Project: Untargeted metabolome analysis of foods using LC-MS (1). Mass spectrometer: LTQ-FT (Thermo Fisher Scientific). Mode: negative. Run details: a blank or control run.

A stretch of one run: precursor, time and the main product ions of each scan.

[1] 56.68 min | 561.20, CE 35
553.00 47
551.68 38
544.21 31
543.03 83
537.80 52
534.13 42
515.11 100
489.04 45
472.27 43
465.73 27

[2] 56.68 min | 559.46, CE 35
542.24 21
541.21 100
523.07 25
514.90 36
495.33 17
485.24 12
483.97 19
463.42 22
425.38 10
288.18 12

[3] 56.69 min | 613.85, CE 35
598.98 12
597.10 12
595.54 100
566.26 27
560.50 18
546.00 14
529.65 18
518.13 15
517.05 15
303.22 14

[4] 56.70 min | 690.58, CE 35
690.65 19
673.13 78
672.39 100
654.76 34
651.65 23
647.32 37
644.85 21
643.97 93
593.94 23
448.98 20

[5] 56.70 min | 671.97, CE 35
671.96 63
662.95 43
654.24 61
653.63 91
652.69 61
636.44 41
635.38 39
611.46 100
330.93 81
329.51 43

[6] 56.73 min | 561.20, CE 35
551.71 100
542.72 42
517.24 18
515.84 14
514.86 67
513.21 16
486.54 13
481.37 13
465.51 17
463.39 21

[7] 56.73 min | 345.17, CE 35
328.26 5
327.24 100
309.32 19
300.96 10
299.16 13
287.20 6
283.32 42
272.96 6
257.21 6
217.18 16

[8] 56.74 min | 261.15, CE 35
245.25 4
243.16 100
217.09 4
214.99 6

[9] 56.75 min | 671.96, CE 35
671.92 100
650.87 47
625.82 91
622.60 41
609.65 27
496.52 26
472.98 25
457.61 36
445.48 25
383.93 31

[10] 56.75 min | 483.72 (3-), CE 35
474.24 14
466.07 27
465.23 53
455.51 17
448.33 79
447.67 100
438.20 34
437.02 35
429.37 14
254.90 14

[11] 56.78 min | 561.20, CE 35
543.06 69
542.16 27
515.11 100
512.97 28
502.30 24
497.06 12
468.63 14
466.28 12
447.15 33
395.37 30

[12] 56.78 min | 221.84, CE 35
221.79 5
204.96 18
203.70 100
191.15 6
177.80 12
177.11 11
152.83 8
136.25 6
124.82 6
123.06 9

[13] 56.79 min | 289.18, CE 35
273.17 3
271.21 100
261.37 3
253.24 5
245.13 3
227.06 3

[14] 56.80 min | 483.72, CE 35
475.41 52
465.70 59
461.71 100
447.29 62
439.87 57
438.09 47
437.19 82
418.99 48
387.12 45
310.99 81

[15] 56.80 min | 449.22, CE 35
440.93 45
439.55 78
431.49 82
430.89 51
413.26 100
404.91 53
403.12 81
396.05 23
385.98 30
355.17 30

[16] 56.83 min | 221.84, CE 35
221.93 4
208.14 5
205.95 8
205.04 16
203.86 100
201.01 6
177.03 10
163.81 6
149.21 11
108.85 4

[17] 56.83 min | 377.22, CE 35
367.81 40
359.62 64
358.89 100
343.40 25
341.30 60
331.51 23
330.86 35
323.28 23
322.15 21
235.36 23

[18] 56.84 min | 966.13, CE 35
949.78 10
949.08 15
947.96 14
930.11 23
921.68 24
908.23 25
903.77 10
805.94 100
800.85 11
756.92 7

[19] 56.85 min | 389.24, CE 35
372.10 31
371.27 100
353.28 18
350.93 8
346.17 21
345.27 18
343.17 49
327.30 12
293.17 42
252.99 11

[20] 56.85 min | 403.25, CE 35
386.16 19
385.19 100
367.08 13
359.08 21
357.40 44
339.25 15
323.32 17
311.21 18
306.95 43
303.08 14

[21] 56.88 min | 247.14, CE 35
231.12 2
229.19 100

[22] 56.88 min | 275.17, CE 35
259.20 3
257.16 100

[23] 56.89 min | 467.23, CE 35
466.93 19
448.97 100
447.50 15
436.47 26
435.05 14
423.36 18
421.09 63
419.15 13
406.74 18
370.89 60

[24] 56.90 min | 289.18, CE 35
273.12 2
271.24 100
261.17 2
245.21 6
174.98 2

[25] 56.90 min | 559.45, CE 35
540.76 100
536.90 18
536.18 24
527.53 19
524.23 34
523.10 42
513.09 73
443.46 17
433.46 20
377.06 20

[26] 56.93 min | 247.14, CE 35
229.10 100

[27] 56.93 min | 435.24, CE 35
425.93 27
416.96 83
400.08 45
399.30 65
390.17 34
389.41 100
388.78 61
339.65 43
305.04 54
215.36 36

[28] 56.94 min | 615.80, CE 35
596.92 99
587.96 83
581.10 56
579.51 100
570.84 72
569.56 70
565.19 51
558.37 56
495.68 50
361.39 52

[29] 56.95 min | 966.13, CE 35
956.52 100
948.92 63
947.54 43
936.63 48
934.58 78
921.99 54
919.96 41
812.06 46
806.09 55
712.24 40

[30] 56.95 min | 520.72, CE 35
511.61 28
502.98 53
502.14 30
484.46 100
474.95 95
460.85 20
445.98 27
424.28 20
288.07 21
231.13 26
